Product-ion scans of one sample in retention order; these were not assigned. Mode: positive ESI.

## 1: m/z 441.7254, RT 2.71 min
m/e	RelativeIntensity
233.0697	999
215.1412	151
234.0748	140
127.0878	125
116.0722	106
331.6679	85
268.1345	84
305.8480	81
371.7096	81
132.9503	79
156.0969	79
201.1248	78
316.1501	78
420.7004	78
213.1573	77
223.1119	77
243.1692	77
230.1106	75
383.1964	75
116.0911	73
138.9434	73
111.0643	72
220.1143	72
368.2151	71
402.2107	71
77.9901	70
333.1465	70
364.1299	70
195.0717	69
424.2099	69
120.0849	68
152.0555	68
191.0506	68
238.0785	68
114.8905	67
215.1702	67

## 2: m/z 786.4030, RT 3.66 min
m/e	RelativeIntensity
300.1546	999
510.2979	182
183.1529	158
773.5351	148
313.2343	138
491.1331	134
714.7304	134
671.9474	132
301.1516	126
586.3262	126
203.1019	122
540.4847	118
277.1354	113
227.0726	105
483.8478	99
557.9624	99
609.3920	97
783.3792	97
577.9047	95
580.1815	93
657.3478	93
621.1017	91
219.1513	89
251.0529	89
329.1824	89
173.1302	87
487.2644	87
576.5294	87
309.0339	83
441.2498	83
624.9270	83
229.1531	81
488.2608	81
584.3160	81
60.0046	79
375.1671	79

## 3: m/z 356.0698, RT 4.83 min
m/e	RelativeIntensity
207.0560	999
273.0562	487
219.0187	396
253.0439	367
255.0450	265
225.0688	254
274.0533	245
237.0323	236
225.0937	170
146.0639	168
237.1288	165
315.1825	165
115.0930	150
291.0148	150
337.2225	150
263.0102	147
272.1517	147
182.9963	143
268.8987	143
354.1346	140
219.0452	138
91.0504	136
192.0738	136
313.2094	136
208.0612	134
277.1423	134
290.0357	134
211.0856	131
292.2810	129
256.0438	125
279.1613	125
295.0982	125
257.0405	122
244.0410	120
277.0695	120
331.9070	120

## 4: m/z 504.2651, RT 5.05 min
m/e	RelativeIntensity
504.2635	999
489.2878	184
281.1364	178
486.2885	146
277.1519	144
281.2030	141
197.1368	133
468.2298	133
442.5189	131
319.2533	112
486.2517	112
412.2744	111
93.0681	103
188.0643	103
361.0673	97
447.1304	97
447.2439	97
402.1424	88
108.0454	86
238.0384	86
137.1356	84
476.2686	84
440.2471	82
170.0521	81
243.0759	81
354.2931	81
311.1228	79
384.1594	79
445.2703	77
252.1558	75
273.8624	75
246.0414	73
279.1941	73
284.1179	73
275.1270	71
262.0710	69

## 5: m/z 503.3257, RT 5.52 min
m/e	RelativeIntensity
260.1639	999
244.1669	759
261.1642	316
245.1724	190
347.0639	137
82.1139	136
124.0852	116
245.2124	105
261.1890	102
259.1666	100
291.1903	95
142.9357	90
262.1661	89
243.0074	87
243.1065	87
341.1753	87
493.1685	86
150.0518	84
188.0123	82
92.9204	81
334.1223	81
356.2633	81
409.6667	81
177.0459	79
296.8961	77
304.9926	77
172.0745	76
242.1838	76
293.1406	76
338.8661	76
413.1299	74
236.8710	73
398.1458	73
177.0988	71
275.1563	71
295.1212	71

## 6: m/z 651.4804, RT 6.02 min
m/e	RelativeIntensity
337.2333	999
338.2380	391
335.2281	121
270.1815	107
321.2066	107
616.4661	96
293.1199	92
313.1535	90
393.0671	86
279.2015	82
301.1804	81
337.1938	81
393.1972	80
337.1061	77
385.0610	77
225.0344	76
273.0086	76
414.8870	76
298.2278	72
397.1684	72
506.2071	72
301.2114	70
353.2286	70
341.2024	69
355.2039	68
359.0580	68
478.7806	68
417.1290	66
188.9737	65
290.9135	65
317.7076	65
339.2372	65
551.3759	65
333.1942	64
383.0976	64
415.1705	62

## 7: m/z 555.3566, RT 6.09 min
m/e	RelativeIntensity
270.1848	999
286.1800	961
271.1880	213
323.1082	172
204.9210	137
287.0744	135
190.0735	125
164.9280	123
185.0862	123
288.1850	116
331.2228	112
398.9683	112
447.8585	110
401.1869	109
514.7934	109
286.7680	107
271.1360	103
287.2529	99
306.8848	99
143.0883	95
313.2023	95
316.1218	95
361.0640	95
200.1066	88
340.9229	88
268.1648	86
475.0727	86
300.9005	84
235.1311	82
408.0681	82
140.0680	80
258.8986	79
403.2040	79
514.7303	79
321.0855	77
340.1887	77

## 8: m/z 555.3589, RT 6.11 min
m/e	RelativeIntensity
286.1825	999
270.1862	384
287.1828	331
283.9040	166
343.1766	163
269.1693	152
321.2032	136
124.0865	131
261.7466	131
265.0047	131
264.0316	129
308.1852	129
376.8397	129
288.2241	127
487.0489	127
164.9332	124
532.2715	124
268.1268	122
294.1770	122
268.2603	120
442.9086	120
553.8331	120
339.2918	117
351.0201	117
215.1062	115
513.2479	115
236.0618	113
271.1858	113
281.1743	106
289.1191	106
313.1848	106
322.0944	104
327.1621	104
359.0837	104
553.2859	104
209.1483	101

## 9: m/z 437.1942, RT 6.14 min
m/e	RelativeIntensity
437.1945	999
418.8275	119
309.2260	108
233.1087	102
345.0056	100
378.2071	99
175.0447	95
343.1473	95
197.0954	92
216.0870	92
227.0575	86
273.9190	85
353.0977	85
136.9404	83
154.9394	83
250.8418	83
175.1526	80
211.1597	78
281.1477	78
245.1417	77
248.1385	77
282.9003	75
355.1250	75
107.0828	74
233.0723	74
86.0953	72
177.0915	72
384.2655	72
379.1548	70
192.0161	69
341.0921	69
329.2437	67
301.0905	66
164.9180	64
304.1334	64
358.0866	64

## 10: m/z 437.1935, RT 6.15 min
m/e	RelativeIntensity
437.1928	999
236.1103	118
232.9900	109
235.1705	101
251.1612	99
226.1714	94
120.9905	90
266.8001	90
142.9479	87
279.9453	87
184.0706	84
137.0658	82
168.8593	82
120.0892	78
260.1729	78
369.1766	77
318.8488	75
380.8629	75
232.9324	74
97.9929	72
283.1606	72
304.8786	72
362.8752	72
227.1260	71
164.9202	70
243.1039	70
273.1164	70
317.1615	70
320.9748	70
381.0258	70
197.0923	68
198.0954	68
327.1113	67
351.1686	67
238.9072	65
331.0706	64

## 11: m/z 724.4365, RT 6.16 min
m/e	RelativeIntensity
437.1925	999
438.1979	519
437.2756	154
439.1984	72
374.9431	55
217.0197	53
349.1080	51
243.8949	49
306.8497	49
323.1937	49
200.1936	48
348.8629	48
436.1280	48
471.1811	47
411.4961	46
440.1913	45
721.1699	45
360.9316	44
437.1393	43
606.6118	43
568.8649	42
253.1385	41
311.1545	41
437.3202	40
467.4046	40
471.2285	40
485.8558	40
438.5223	38
334.8828	37
434.0508	37
504.0973	37
521.1672	37
437.7443	37
292.9098	36
435.1281	36
452.1338	36

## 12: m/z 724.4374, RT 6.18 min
m/e	RelativeIntensity
437.1924	999
438.1957	212
439.2027	135
454.1691	87
379.1773	68
335.7855	65
429.8699	65
679.2672	65
435.1572	62
310.1980	60
328.1835	60
542.4957	60
517.1454	59
119.0849	58
296.2977	58
523.0794	58
492.5252	55
164.9228	54
351.1984	54
525.0543	54
565.2061	52
177.1652	51
509.2427	51
165.9198	50
658.9374	50
292.0327	49
377.0167	49
414.0565	49
628.8624	49
142.9384	48
307.2224	48
331.1285	48
404.1622	48
415.2181	48
425.0329	48
655.1874	48

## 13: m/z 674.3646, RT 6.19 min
m/e	RelativeIntensity
437.1916	999
260.1639	891
261.1677	318
438.1992	189
258.1551	163
260.2177	114
219.0950	104
368.0241	104
438.9220	104
209.1201	102
592.9570	99
135.0787	95
415.2116	95
443.0085	95
258.8568	91
391.1336	83
501.1917	82
211.1276	80
295.1696	80
256.0787	77
262.8505	76
437.2396	76
557.1399	74
381.2975	71
573.1492	71
258.0811	68
314.8435	68
349.1935	68
454.5080	68
471.1767	68
284.8724	65
367.1171	65
449.0704	65
158.8606	64
274.9756	64
209.8327	62

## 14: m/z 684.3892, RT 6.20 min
m/e	RelativeIntensity
270.1866	999
272.2017	429
271.1897	203
273.2041	100
437.1949	43

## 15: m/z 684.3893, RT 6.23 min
m/e	RelativeIntensity
272.2013	999
270.1864	730
273.2036	177
437.1930	142
271.1894	96
203.0334	43
168.1269	42
82.0314	40
217.0875	39
270.2305	37
284.8562	37
156.0003	37
681.2802	37
142.9482	36
195.1441	35
204.0287	35
271.9684	35
398.8219	32
272.2493	32
352.1982	31
602.8491	31
186.9706	31
259.1324	31
284.9938	31
563.0873	31
48.0658	30
390.8396	30
391.2878	30
453.1624	30
385.1350	29
273.2703	29
473.9648	29
519.1237	29
270.1521	28
275.0684	28
469.0443	28

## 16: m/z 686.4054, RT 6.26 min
m/e	RelativeIntensity
272.2016	999
270.1846	267
437.1990	182
683.3261	155
519.2187	153
684.3251	123
296.9589	114
361.1891	114
399.0243	113
273.2070	108
417.4252	108
289.2004	99
322.6942	94
326.8927	94
163.1842	91
268.3060	89
164.9231	87
274.1967	87
335.2254	87
423.1016	86
519.1417	86
496.2475	82
288.1939	81
483.2401	81
507.3121	79
275.0156	77
425.0583	77
438.2027	77
51.9920	76
495.7339	76
510.7878	76
337.1498	72
375.8720	72
403.1964	71
435.0792	71
407.1776	69

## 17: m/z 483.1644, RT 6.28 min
m/e	RelativeIntensity
288.1964	999
289.2056	211
395.0952	164
483.1673	157
272.1978	150
421.2170	150
131.0344	132
321.1428	123
397.1247	123
245.1168	119
364.1113	117
178.1193	115
159.0714	112
255.8089	112
150.1035	110
211.1828	110
245.0142	110
480.5435	110
287.1537	108
308.8976	105
413.2931	103
334.9125	101
265.1862	99
271.1101	99
286.1770	97
290.2052	97
393.1655	97
445.3008	97
229.0688	94
214.1163	90
269.1989	90
407.8397	90
287.0107	88
388.2150	88
270.1814	85
289.1328	85

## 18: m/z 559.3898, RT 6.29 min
m/e	RelativeIntensity
288.1965	999
272.2012	860
289.2007	310
273.2043	257
270.1847	195
290.1976	69
274.2083	68
336.2162	54
271.1923	52
265.1797	47
357.0757	46
124.0180	44
417.1371	44
283.1478	43
333.6552	43
142.9434	42
286.1897	42
291.8669	42
218.7807	41
264.9015	41
508.9164	41
290.3340	39
376.8786	39
199.8033	38
291.2017	38
300.1945	38
325.1986	38
452.1897	38
273.2582	38
385.0024	38
417.0762	38
163.0598	37
184.0737	37
223.1716	37
231.0980	37
237.1076	37

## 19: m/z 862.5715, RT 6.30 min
m/e	RelativeIntensity
288.1959	999
289.1988	266
184.0737	136
116.1298	77
287.2836	69
446.9845	67
514.2936	64
351.1619	60
438.1529	59
588.1133	59
632.9579	58
369.0208	56
289.2760	55
604.5146	55
290.2006	53
453.7719	53
471.1562	53
281.1512	52
286.1753	52
397.1990	51
292.1760	50
573.0743	49
267.1612	47
390.8357	46
401.0879	46
444.1481	46
561.7533	46
415.2901	45
743.5902	45
390.0266	44
532.8224	44
639.4858	44
603.5180	43
394.8622	42
597.2350	42
320.9506	41

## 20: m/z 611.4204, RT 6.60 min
m/e	RelativeIntensity
298.2169	999
314.2126	926
315.2160	275
299.2173	188
234.7623	138
574.2586	134
159.0661	126
166.0863	125
527.3935	119
199.0253	117
287.1853	110
316.2145	110
469.0219	110
289.1390	106
298.2658	106
413.2722	104
216.1012	102
296.1994	102
427.0762	102
578.7401	102
380.2231	100
433.0905	100
188.0672	99
284.9395	97
164.9177	95
275.9158	93
378.2412	93
296.9242	91
313.2091	91
383.1318	91
182.9370	89
302.2176	89
438.1145	89
352.2198	87
257.1327	86
323.0044	86

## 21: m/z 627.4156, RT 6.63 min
m/e	RelativeIntensity
314.2111	999
315.2138	179
316.2218	108
162.0619	58
314.2755	57
314.0893	54
373.0405	54
198.1570	48
335.3014	47
82.9430	46
175.0471	46
434.7967	46
307.1947	45
551.0388	43
85.0673	43
205.1629	43
321.1887	43
336.1928	43
447.0804	42
343.1985	41
551.9631	40
511.1376	40
315.2673	39
412.9936	39
492.2696	39
142.9361	38
387.2086	38
397.2033	38
417.9406	38
457.2924	37
175.1050	36
319.1897	36
585.1371	36
316.3260	35
333.2336	35
216.0984	35

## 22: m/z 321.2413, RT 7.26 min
m/e	RelativeIntensity
198.0926	999
184.0771	939
172.0755	438
185.0851	363
183.0694	292
160.0759	257
159.0712	225
168.0824	202
225.1231	179
186.0885	158
210.0885	140
182.0949	116
224.1076	115
199.1020	100
145.0537	91
213.1215	86
69.8813	78
183.0316	70
144.0865	69
245.1855	68
226.1336	68
121.9723	65
161.0230	62
92.0491	61
162.0538	61
188.0731	61
193.0976	61
144.0403	60
173.0840	60
321.2393	58
123.0769	57
319.3112	57
149.0995	56
156.9801	56
180.0798	56
198.1323	56

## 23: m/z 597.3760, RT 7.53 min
m/e	RelativeIntensity
319.2247	999
320.2267	220
301.1433	219
595.3829	195
302.1447	118
321.2060	95
317.1106	91
321.2404	87
317.2061	58
322.2483	49
103.0266	46
224.0632	46
173.9760	46
315.1897	45
195.0912	44
156.9401	44
237.1626	43
286.1761	42
158.9235	41
177.1126	41
307.1219	41
417.2383	41
597.3806	41
216.8824	40
286.8490	40
306.2411	40
323.2535	39
442.0683	39
206.0837	38
242.2744	38
273.1529	38
298.3100	38
227.0515	38
339.2516	38
149.0233	37
258.0998	37

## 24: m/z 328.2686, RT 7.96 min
m/e	RelativeIntensity
328.2642	999
173.0822	205
159.0683	169
199.1177	155
91.0532	131
100.0781	129
160.0810	129
174.0548	115
97.1057	113
218.0728	113
130.0465	111
173.1329	111
187.1120	111
230.1352	111
256.1716	111
125.0940	110
186.0667	110
186.0964	110
83.0844	106
134.0851	106
161.9829	106
131.0914	104
172.0751	104
95.0870	102
178.0664	102
202.1337	102
210.1443	101
148.0848	99
222.1898	99
249.1827	99
184.0779	97
252.2102	97
326.3792	97
284.1757	93
81.0693	92
107.0852	90

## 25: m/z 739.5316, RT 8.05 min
m/e	RelativeIntensity
381.2616	999
382.2609	373
184.0842	195
136.9426	135
233.1135	130
370.2738	126
392.3127	116
196.9111	109
379.2395	108
385.1735	103
211.1262	98
200.1797	96
400.2438	94
415.2832	94
517.2181	94
261.1679	92
379.3130	92
362.9474	89
183.1199	87
403.2558	87
444.3151	87
322.2369	86
350.2791	86
419.3235	86
291.0758	84
481.2796	84
245.0357	82
268.8432	82
273.1823	82
433.3225	82
365.2839	81
383.2954	81
415.2314	81
439.1931	81
479.1626	81
512.9144	81

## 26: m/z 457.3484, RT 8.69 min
m/e	RelativeIntensity
457.3470	999
176.9643	157
193.0806	148
211.0844	145
389.3276	143
233.0356	139
267.1251	139
331.1902	136
227.1951	132
422.0101	132
161.1513	129
237.1164	129
378.7519	127
207.0949	125
253.1260	125
319.1649	125
112.1142	123
324.0664	123
139.0722	118
179.1393	118
233.1965	118
109.1063	109
138.1362	109
184.0707	109
196.9389	109
302.1914	109
308.1640	109
414.1012	109
200.1262	107
375.2898	107
259.1448	104
455.5089	104
199.1404	102
454.4905	102
91.0504	98
121.0999	98

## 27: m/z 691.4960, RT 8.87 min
m/e	RelativeIntensity
691.4926	999
221.1420	125
124.0910	112
325.2380	112
353.0641	105
246.7409	102
371.9706	102
323.2264	97
376.2985	97
645.3399	92
261.2935	91
367.2930	91
248.1511	90
307.1463	90
386.2162	90
330.0702	88
375.2882	88
392.3854	88
333.1650	85
175.1263	84
238.0604	83
373.2022	83
366.2841	80
553.2628	80
336.2634	78
371.1200	78
422.2352	78
433.2816	77
135.9884	75
301.1112	75
351.2586	75
405.3546	75
462.3140	75
494.5529	75
353.1761	74
369.8765	74

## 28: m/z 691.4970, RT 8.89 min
m/e	RelativeIntensity
691.4977	999
389.3516	119
372.2965	118
161.0632	111
386.3373	111
254.1172	103
200.1040	98
210.1471	94
391.7596	91
366.1738	90
142.9363	87
413.2729	87
630.2102	87
412.2754	83
95.0831	82
125.0917	82
384.8034	82
291.2016	80
420.3014	79
321.2333	78
184.0734	76
196.8667	76
233.0905	76
381.2633	76
409.2378	76
642.2130	76
405.2946	75
271.2640	73
321.1748	73
335.2578	73
327.2162	72
349.2758	72
377.2838	72
407.1696	72
184.8944	71
351.1879	71

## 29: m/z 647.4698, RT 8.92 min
m/e	RelativeIntensity
647.4714	999
321.2380	147
645.5376	127
395.2574	105
89.0642	104
349.2773	99
141.1654	98
359.2501	96
561.2823	96
189.1240	94
142.9411	92
211.0328	91
268.1173	89
613.5358	89
375.2865	88
305.1432	86
336.2126	86
347.2802	85
185.8959	83
247.2440	83
332.2153	83
350.2425	83
273.1827	82
279.7398	82
336.2527	82
374.2822	82
389.2969	82
277.2122	81
323.0765	81
339.2555	79
350.2723	79
259.8177	78
407.2460	78
601.4201	78
180.1013	76
319.2329	76

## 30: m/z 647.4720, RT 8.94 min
m/e	RelativeIntensity
647.4709	999
373.2718	166
349.2779	160
351.2516	149
502.0701	147
239.0953	128
284.1792	120
362.6605	116
129.0601	113
291.2352	111
333.2779	109
523.5265	109
234.2272	108
332.2517	106
515.0020	106
188.1168	99
293.1999	99
294.2116	99
134.0898	96
345.3236	96
645.4597	96
149.0947	94
265.1314	94
364.2937	94
287.2401	90
346.2736	90
350.2799	90
417.2429	90
421.0969	89
247.1660	87
339.2334	87
366.2617	87
255.1324	85
395.0798	85
430.9145	85
116.0528	84

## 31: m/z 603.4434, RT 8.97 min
m/e	RelativeIntensity
603.4427	999
361.2676	113
301.1319	109
323.2229	109
291.1643	100
348.2661	96
321.2436	93
379.2864	93
334.2799	92
326.3143	90
95.0172	88
161.0985	86
264.8507	86
327.2450	85
439.2686	81
89.0567	78
260.1701	76
294.1704	76
333.2449	75
376.9248	75
193.1554	73
111.1168	72
284.8126	72
213.0066	69
317.2010	69
582.4387	69
124.0866	68
163.0953	68
293.2064	68
321.2064	68
271.9487	66
290.1883	64
333.2826	64
600.2700	64
453.3231	62
471.3459	61

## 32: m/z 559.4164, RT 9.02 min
m/e	RelativeIntensity
559.4171	999
163.1484	261
199.1671	199
182.1768	144
97.0643	140
181.1962	132
95.0867	130
125.0514	130
302.1427	125
181.1571	123
276.1435	123
417.3349	123
419.3048	121
219.2214	119
443.3054	119
211.1015	116
223.0879	116
403.2274	114
191.1765	112
170.9762	110
267.0046	110
306.2266	108
249.1504	106
319.2285	106
335.2756	106
109.1058	104
355.9301	102
556.2204	102
513.3100	101
143.0738	97
249.1755	97
153.1234	95
333.2731	95
336.2590	95
531.3446	95
210.1034	91

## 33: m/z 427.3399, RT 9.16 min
m/e	RelativeIntensity
427.3405	999
324.3287	572
325.3243	167
145.1024	153
128.1044	136
195.2165	136
123.1151	122
247.2035	122
291.2766	122
202.0795	120
249.1293	120
190.1013	115
93.9392	113
120.0874	113
182.1023	112
211.1282	112
119.0848	110
327.2525	110
104.0562	108
183.1688	106
303.1950	106
101.0713	105
231.1668	105
221.2251	103
292.2238	101
367.0953	101
109.1000	99
293.1182	99
309.2649	99
181.0309	98
121.1046	96
95.0842	94
187.1135	92
203.1327	92
355.7250	92
111.1128	91

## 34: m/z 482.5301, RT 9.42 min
m/e	RelativeIntensity
482.5298	999
480.5514	251
254.2856	195
258.2843	173
282.3159	150
464.5173	138
199.0624	137
107.0871	125
159.1268	122
101.0695	117
465.5471	111
255.2840	99
99.9768	93
132.1039	92
283.2920	92
116.0661	89
467.4232	89
403.3486	87
367.4115	86
140.0612	84
436.2829	84
268.2184	83
211.1427	81
231.2463	81
296.3362	80
338.3740	80
442.3825	80
297.2471	78
381.0464	78
465.5128	78
203.0534	77
312.3382	77
315.1913	77
340.2084	77
323.9814	75
184.0819	72

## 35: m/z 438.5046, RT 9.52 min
m/e	RelativeIntensity
438.5042	999
371.2964	165
326.3026	150
159.1223	128
137.0964	126
337.1792	126
97.1018	125
421.3484	123
196.0867	121
370.7719	121
109.0730	112
163.1487	112
240.2739	112
189.0030	106
271.1791	106
424.1574	106
97.0627	103
335.3021	97
379.2209	97
121.0980	95
86.0954	93
210.1069	93
154.0452	92
196.1117	92
375.3599	92
109.1062	90
175.0791	88
127.1074	84
350.1794	82
133.1018	81
193.1169	79
252.0524	77
272.1488	75
323.1695	75
370.2630	71
321.1501	68

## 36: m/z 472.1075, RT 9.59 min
m/e	RelativeIntensity
172.1163	999
116.0542	463
286.0370	258
472.1078	216
173.1180	150
288.0313	108
436.4155	86
237.2240	84
262.8286	82
337.2741	81
54.0356	78
128.1452	77
153.0132	77
127.9222	72
174.1078	71
222.1868	71
305.2369	71
469.1414	68
128.9630	67
125.1296	66
148.0866	65
287.1624	64
118.0549	63
171.1378	63
270.0229	63
427.3261	63
94.9843	62
117.0592	62
427.3689	61
208.0824	59
294.0001	59
119.0873	58
129.1436	58
429.3600	58
251.1412	57
397.1605	57

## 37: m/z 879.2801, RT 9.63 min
m/e	RelativeIntensity
471.1073	999
473.1028	698
472.1097	338
474.1106	166
475.0975	86
305.9826	53
252.0525	51
116.0570	45
186.0559	44
476.3353	40
749.5379	40
271.9981	40
531.4380	40
473.1783	39
473.3941	39
150.0623	38
397.1789	38
474.1743	38
494.0409	35
294.9861	34
408.7961	34
594.3293	34
279.2349	33
413.3340	33
515.3719	33
172.1165	32
309.2299	32
505.2285	32
467.5349	31
474.9957	31
172.1431	31
239.0769	30
313.3120	30
395.1571	30
564.9572	30
473.3457	29

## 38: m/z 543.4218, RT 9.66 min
m/e	RelativeIntensity
543.4240	999
80.0541	174
112.0744	172
105.1071	166
260.1621	155
105.0765	145
102.1307	144
289.2071	144
265.1425	136
124.0893	132
331.1363	132
182.1075	130
427.3316	126
373.3097	122
499.4230	121
262.2390	113
293.1757	113
318.2214	113
339.1675	109
378.2728	109
277.2584	107
115.0761	103
158.0877	103
150.0670	101
288.1871	101
353.1014	101
247.1688	100
301.1422	100
428.3513	100
380.3556	98
487.0140	98
97.1017	96
344.3229	96
142.1010	94
275.1936	94
308.2935	94

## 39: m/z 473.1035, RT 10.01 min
m/e	RelativeIntensity
361.1939	999
305.1297	568
172.1149	551
249.0706	516
173.1196	210
363.1996	204
362.1962	194
417.2632	175
175.1131	155
113.0719	142
251.0708	134
428.2894	134
116.0541	130
149.0241	130
216.0665	130
81.0674	128
150.0620	128
250.0728	128
471.1226	126
281.1144	124
413.9397	120
471.3382	120
137.1009	118
315.1262	118
134.9749	116
173.0334	114
239.0735	114
370.1899	114
108.0518	111
323.1441	111
336.3070	111
345.2012	111
185.1241	109
248.9062	109
341.3159	109
361.2720	109

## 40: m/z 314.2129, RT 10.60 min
m/e	RelativeIntensity
175.0642	999
314.2146	704
188.0717	421
146.0591	345
186.0551	276
176.0679	206
147.0686	161
202.0869	140
189.0768	135
200.0727	115
212.0642	94
312.2018	94
135.1213	91
168.0884	91
268.2087	84
124.0890	82
119.0506	79
130.0635	79
174.0580	79
145.0666	78
162.0552	78
226.0893	78
230.1335	78
255.2564	78
297.2300	78
213.1143	75
175.1134	74
187.0578	74
133.0538	73
186.1889	73
214.1660	73
257.2674	73
210.0783	72
286.2270	72
109.1000	70
172.0842	70

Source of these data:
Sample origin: Pseudomonas aeruginosa
Instrument: maXis
Study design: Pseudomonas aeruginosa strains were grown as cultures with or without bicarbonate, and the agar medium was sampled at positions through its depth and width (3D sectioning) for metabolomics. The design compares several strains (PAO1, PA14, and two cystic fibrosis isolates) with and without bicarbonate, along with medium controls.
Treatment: bicarbonate
Strain: PAO1
Title: Bicarbonate and Pseudomonas 3D
Keywords: 3D Microbial culture
